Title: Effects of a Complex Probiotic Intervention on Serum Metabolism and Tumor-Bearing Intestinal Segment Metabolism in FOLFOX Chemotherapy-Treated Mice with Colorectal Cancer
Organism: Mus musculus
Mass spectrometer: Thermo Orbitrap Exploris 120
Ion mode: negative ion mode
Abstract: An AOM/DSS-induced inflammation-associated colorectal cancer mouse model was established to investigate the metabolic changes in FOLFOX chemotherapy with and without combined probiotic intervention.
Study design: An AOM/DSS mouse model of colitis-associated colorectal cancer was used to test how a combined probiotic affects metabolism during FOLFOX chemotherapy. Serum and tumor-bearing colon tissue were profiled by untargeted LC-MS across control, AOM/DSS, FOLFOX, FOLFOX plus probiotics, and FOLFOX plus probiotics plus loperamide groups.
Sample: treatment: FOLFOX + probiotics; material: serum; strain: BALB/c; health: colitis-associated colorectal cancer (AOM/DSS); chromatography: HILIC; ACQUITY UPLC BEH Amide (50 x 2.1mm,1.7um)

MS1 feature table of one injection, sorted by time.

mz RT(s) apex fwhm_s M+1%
99.008 225 2.9e5 3 -
131.046 225 2.7e5 3 -
103.003 225 2.5e5 9 -
131.034 225 2.2e5 3 -
299.096 225 2.0e5 3 -
77.054 225 1.6e5 3 -
285.069 225 1.3e5 2 -
187.108 225 1.3e5 3 -
133.014 225 8.3e4 4 -
284.089 225 8.0e4 3 -
206.021 225 7.3e4 3 -
168.077 225 6.5e4 4 -
113.024 225 6.2e4 5 -
98.024 225 5.1e4 3 -
90.009 225 4.6e4 4 -
224.068 225 4.5e4 3 -
504.083 225 4.1e4 3 -
388.148 225 4.0e4 3 -
174.992 225 3.7e4 11 -
246.013 225 3.6e4 9 -
322.112 225 3.5e4 3 -
162.982 225 3.5e4 4 -
231.036 225 3.4e4 7 -
231.059 225 3.3e4 3 -
139.001 225 3.2e4 3 -
245.075 225 3.0e4 3 -
142.998 225 3.0e4 6 -
229.043 225 3.0e4 8 -
291.130 225 2.9e4 3 -
157.123 225 2.6e4 5 -
111.000 225 2.5e4 7 -
114.019 225 2.3e4 5 -
223.133 225 2.2e4 6 -
257.938 225 2.1e4 6 -
255.250 225 2.0e4 10 -
189.012 226 3.3e5 9 -
188.056 226 2.5e5 3 -
201.996 226 1.9e5 4 -
216.023 226 1.3e5 9 -
319.026 226 8.0e4 7 -
278.012 226 5.1e4 4 -
361.072 226 2.6e4 5 -
239.039 226 2.5e4 10 -
121.032 227 5.8e5 4 -
147.963 227 3.3e4 19 -
258.070 227 3.2e4 5 -
418.119 228 9.8e4 3 -
445.698 228 6.2e4 3 -
142.051 228 4.3e4 6 -
254.015 228 4.0e4 31 -
677.013 228 2.3e4 6 -
214.048 228 8.0e5 3 5
425.122 228 5.2e4 28 22
299.025 228 5.1e4 3 -
296.051 228 4.2e4 2 -
330.031 228 3.2e4 28 -
487.178 229 3.3e4 5 -
273.072 229 2.3e4 5 -
595.011 229 2.1e4 6 -
532.982 229 2.0e4 5 -
348.042 229 1.9e4 19 -
174.040 230 5.0e5 3 -
404.103 230 4.4e4 5 -
381.084 230 3.9e4 4 -
511.029 230 2.4e4 9 -
253.049 230 2.0e4 3 -
186.038 231 2.6e4 22 -
147.030 231 8.2e4 7 -
174.088 231 4.1e4 9 -
146.958 231 3.0e4 12 -
131.082 231 2.0e4 10 -
474.209 232 9.0e4 3 52
414.036 232 1.9e4 7 -
146.046 233 3.4e5 5 6
416.178 233 1.3e5 3 -
237.037 233 7.0e4 3 -
231.023 233 5.3e4 3 -
256.044 233 5.0e4 5 -
173.056 233 4.3e4 3 -
250.030 233 3.4e4 5 -
338.047 233 2.6e4 4 -
168.027 233 2.3e4 5 -
332.033 233 2.2e4 5 -
336.078 233 1.9e4 5 -
288.120 234 3.7e4 6 -
146.959 234 3.2e4 6 -
245.077 236 2.4e4 4 -
300.085 236 1.9e5 2 -
503.210 236 4.9e4 3 -
321.063 236 4.7e4 9 -
167.931 236 3.4e4 19 -
322.066 236 3.3e4 3 -
146.973 237 2.7e4 10 -
508.963 238 3.3e4 19 -
262.955 238 2.8e4 19 -
217.082 239 2.0e4 5 -
232.978 240 3.1e4 25 -
239.114 241 3.6e5 4 10
324.092 241 1.0e5 4 -
386.033 241 8.7e4 3 -
321.117 241 5.1e4 4 -
590.966 241 2.4e4 18 -
343.099 241 2.0e4 3 -
133.014 243 2.9e5 5 -
381.008 243 2.4e4 19 -
463.011 243 2.4e4 19 -
225.099 244 1.5e5 4 11
162.939 244 3.5e4 19 -
146.959 244 2.7e4 8 -
442.992 244 2.7e4 12 -
173.957 245 2.2e4 19 -
272.883 246 6.8e4 5 -
203.067 246 2.6e4 6 -
89.024 246 1.5e6 2 4
195.926 247 1.9e6 3 -
236.883 247 1.6e6 3 -
176.916 247 1.5e6 3 -
254.893 247 1.2e6 3 -
336.857 247 1.1e6 4 -
97.959 247 7.3e5 3 -
314.876 247 5.5e5 2 -
232.882 247 3.7e5 4 -
118.942 247 2.8e5 4 -
198.918 247 2.3e5 3 -
219.175 247 2.1e5 7 18
434.825 247 2.0e5 3 -
276.875 247 2.0e5 2 -
238.879 247 1.9e5 3 -
330.839 247 1.9e5 3 -
175.936 247 1.8e5 4 -
327.232 247 1.8e5 12 22
198.927 247 1.4e5 3 -
256.889 247 1.3e5 3 -
178.912 247 1.3e5 3 -
88.040 247 1.1e5 6 -
156.926 247 1.1e5 4 -
178.963 247 1.0e5 4 -
330.851 247 8.7e4 2 -
294.886 247 7.8e4 3 -
316.871 247 7.4e4 3 -
196.910 247 7.0e4 3 -
113.024 247 7.0e4 5 -
257.238 247 6.9e4 6 -
1116.233 247 6.6e4 3 -
354.828 247 6.5e4 3 -
162.048 247 6.3e4 7 -
122.024 247 3.9e4 9 -
129.055 247 3.3e4 8 -
157.087 247 3.1e4 5 -
235.973 247 3.0e4 7 -
223.027 247 2.8e4 9 -
143.071 247 2.3e4 18 -
146.024 247 2.3e4 2 -
259.838 248 5.4e5 3 -
280.235 248 4.1e5 16 -
292.894 248 3.6e5 4 -
282.251 248 3.4e5 69 -
284.267 248 3.3e5 16 -
103.040 248 2.9e5 6 -
314.859 248 2.6e5 5 -
176.933 248 2.3e5 5 -
73.029 248 2.2e5 5 -
179.882 248 2.1e5 4 -
116.071 248 2.0e5 6 -
218.904 248 1.8e5 4 -
112.051 248 1.4e5 6 -
130.087 248 1.4e5 8 -
123.902 248 9.6e4 7 -
227.201 248 8.3e4 9 -
114.056 248 7.0e4 8 -
356.887 248 6.7e4 4 -
197.921 248 6.4e4 3 -
102.056 248 6.2e4 5 -
261.835 248 5.6e4 3 -
90.009 248 5.0e4 6 -
125.024 248 5.0e4 5 -
75.008 248 4.8e4 5 -
254.220 248 4.3e4 10 -
71.014 248 4.1e4 5 -
316.857 248 3.7e4 3 -
87.008 248 3.2e4 8 -
329.248 248 3.0e4 6 -
162.982 248 2.8e4 7 -
239.059 248 2.6e4 6 -
76.970 248 2.5e4 5 -
135.045 248 2.1e4 8 -
130.051 248 2.1e4 10 -
141.017 249 1.6e6 19 -
456.807 249 1.0e6 5 -
488.755 249 1.0e5 4 -
277.216 249 8.1e4 10 -
112.985 249 7.6e4 6 -
121.029 249 6.3e4 11 -
111.020 249 5.6e4 6 -
131.035 249 5.4e4 11 -
256.960 249 5.1e4 5 -
171.102 249 4.6e4 8 -
149.046 249 4.2e4 10 -
197.884 249 4.0e4 4 -
99.008 249 3.5e4 6 -
199.170 249 3.4e4 8 -
111.000 249 2.9e4 6 -
199.133 249 2.6e4 9 -
117.055 249 2.6e4 6 -
164.071 249 2.3e4 11 -
143.107 249 2.2e4 12 -
197.118 249 2.0e4 12 -
149.944 249 2.0e4 9 -
207.050 249 2.0e4 13 -
274.104 249 6.5e5 4 10
304.981 249 4.5e5 3 -
196.885 249 3.5e5 5 -
158.993 249 2.3e5 8 -
207.014 249 1.5e5 5 -
358.839 249 1.2e5 6 -
372.070 249 1.2e5 4 -
272.918 249 1.1e5 4 -
238.891 249 1.0e5 6 -
312.880 249 1.0e5 5 -
478.789 249 9.0e4 5 -
374.813 249 7.9e4 6 -
251.866 249 7.2e4 4 -
494.763 249 6.8e4 5 -
112.937 249 6.2e4 5 -
598.738 249 5.6e4 5 -
288.986 249 5.6e4 3 -
218.944 249 5.1e4 5 -
171.910 249 5.1e4 13 -
286.971 249 5.0e4 6 -
380.821 249 5.0e4 6 -
115.040 249 4.1e4 6 -
488.162 249 4.1e4 3 -
105.989 249 3.6e4 10 -
258.920 249 3.2e4 5 -
119.035 249 2.8e4 11 -
110.024 249 2.3e4 8 -
348.915 250 7.3e5 4 17
269.942 250 6.5e5 4 -
253.913 250 5.5e5 3 18
330.891 250 5.4e5 3 18
254.910 250 5.2e5 3 -
270.925 250 4.7e5 3 -
312.855 250 3.8e5 4 -
101.024 250 3.5e5 26 -
312.985 250 2.9e5 4 12
271.938 250 2.6e5 4 17
310.854 250 2.5e5 4 -
348.902 250 2.5e5 3 -
309.855 250 2.3e5 4 -
306.856 250 2.2e5 3 -
135.029 250 2.2e5 3 -
347.919 250 1.9e5 3 -
177.003 250 1.9e5 4 -
272.935 250 1.8e5 4 -
408.868 250 1.7e5 2 -
240.870 250 1.6e5 4 -
260.873 250 1.5e5 5 -
311.855 250 1.5e5 4 -
392.922 250 1.5e5 3 -
470.900 250 1.3e5 2 -
308.854 250 1.3e5 4 -
220.939 250 1.2e5 6 -
238.869 250 1.1e5 4 -
200.944 250 1.1e5 8 -
237.870 250 1.1e5 4 -
234.871 250 9.7e4 4 -
298.915 250 9.2e4 4 -
314.946 250 8.8e4 3 -
276.847 250 8.7e4 4 -
294.992 250 8.6e4 4 -
116.983 250 8.3e4 6 -
469.903 250 7.8e4 5 -
426.878 250 7.2e4 5 -
116.928 250 7.1e4 13 -
311.989 250 7.0e4 4 -
283.067 250 6.7e4 5 -
390.857 250 6.5e4 5 -
239.871 250 6.5e4 3 -
391.926 250 6.3e4 2 -
236.870 250 5.8e4 3 -
208.937 250 5.7e4 5 -
242.872 250 5.4e4 3 -
313.949 250 5.1e4 3 -
181.937 250 4.9e4 4 -
153.991 250 4.6e4 3 -
138.970 250 4.5e4 3 -
402.804 250 4.1e4 3 -
354.901 250 3.7e4 2 -
394.052 250 3.4e4 3 -
418.777 250 3.1e4 4 -
112.955 250 2.7e4 4 -
363.037 250 2.0e4 3 -
287.952 251 1.9e6 4 -
366.926 251 1.6e6 3 18
133.014 251 1.2e6 7 -
210.972 251 9.3e5 35 -
289.948 251 8.8e5 4 12
330.996 251 7.2e5 7 13
272.882 251 5.8e5 4 -
290.945 251 4.5e5 4 -
198.953 251 3.9e5 4 -
365.930 251 3.7e5 4 -
444.903 251 2.6e5 4 22
314.964 251 2.5e5 3 -
209.975 251 2.1e5 36 -
390.832 251 2.0e5 3 -
329.999 251 1.9e5 5 -
408.973 251 1.7e5 4 22
273.882 251 1.5e5 3 -
372.970 251 1.4e5 3 -
388.831 251 1.4e5 3 -
235.008 251 1.3e5 11 -
387.832 251 1.3e5 3 -
115.003 251 1.3e5 14 -
192.961 251 1.2e5 4 -
384.833 251 1.2e5 3 -
426.894 251 1.0e5 3 -
132.030 251 9.3e4 9 -
197.957 251 9.2e4 4 -
389.832 251 8.9e4 3 -
282.948 251 8.1e4 8 -
392.834 251 8.0e4 3 -
236.987 251 7.8e4 6 -
390.962 251 7.6e4 3 -
386.831 251 7.0e4 5 -
443.907 251 6.7e4 2 -
313.968 251 5.8e4 3 -
360.952 251 5.5e4 4 -
216.964 251 5.3e4 4 -
274.879 251 5.1e4 3 -
342.875 251 4.9e4 4 -
321.062 251 4.6e4 6 -
373.043 251 4.5e4 3 -
283.974 251 4.4e4 10 -
407.976 251 4.1e4 3 -
211.971 251 4.1e4 17 -
166.014 251 4.1e4 9 -
199.953 251 4.0e4 5 -
138.987 251 3.3e4 43 -
378.962 251 3.2e4 3 -
333.058 251 3.2e4 4 -
191.965 251 3.2e4 4 -
522.880 251 3.0e4 2 -
234.012 251 2.9e4 15 -
200.951 251 2.7e4 4 -
84.951 251 2.6e4 2 -
235.991 251 2.5e4 3 -
486.950 251 2.3e4 3 -
355.032 251 2.3e4 3 -
233.077 251 2.2e4 4 -
131.998 251 2.0e4 12 -
88.988 252 1.6e6 8 2
282.975 252 3.7e5 10 -
281.978 252 9.2e4 10 -
261.001 252 9.1e4 5 -
395.063 252 5.7e4 9 -
284.971 252 2.4e4 10 -
216.918 252 2.0e4 9 -
262.953 253 3.1e5 9 -
225.007 253 2.8e5 3 -
340.930 253 1.4e5 11 16
263.952 253 3.3e4 7 -
364.950 253 2.7e4 10 -
264.949 253 2.2e4 6 -
129.019 253 1.4e6 7 5
171.006 253 2.4e5 10 -
111.008 253 2.4e5 6 6
85.029 253 2.2e5 6 4
305.000 253 4.0e4 11 -
243.895 253 3.8e4 10 -
212.980 254 1.0e6 3 -
303.083 254 8.8e5 3 -
285.072 254 5.9e5 3 -
200.965 254 1.3e5 12 -
110.970 254 5.0e4 10 -
298.922 254 3.3e4 11 -
154.975 254 2.8e4 3 -
187.024 254 2.4e4 8 -
686.786 255 1.0e5 3 69
563.182 255 3.4e4 3 -
96.960 256 2.1e5 6 -
173.965 256 1.2e5 34 -
210.991 256 8.1e4 3 -
335.042 256 4.1e4 4 -
503.160 256 2.1e4 3 -
230.039 257 2.9e4 26 -
189.040 257 2.3e4 6 -
209.009 257 2.1e4 4 -
227.064 257 1.9e4 23 -
595.770 258 4.4e5 5 64
138.980 258 3.9e4 12 -
229.011 258 3.3e4 4 -
175.024 259 4.6e5 4 7
157.014 259 5.2e4 4 -
246.981 259 2.4e4 32 -
538.214 260 2.5e4 3 -
732.336 261 5.2e4 3 102
775.852 262 2.3e4 3 104
88.988 263 5.7e5 11 -
616.192 263 5.0e4 4 -
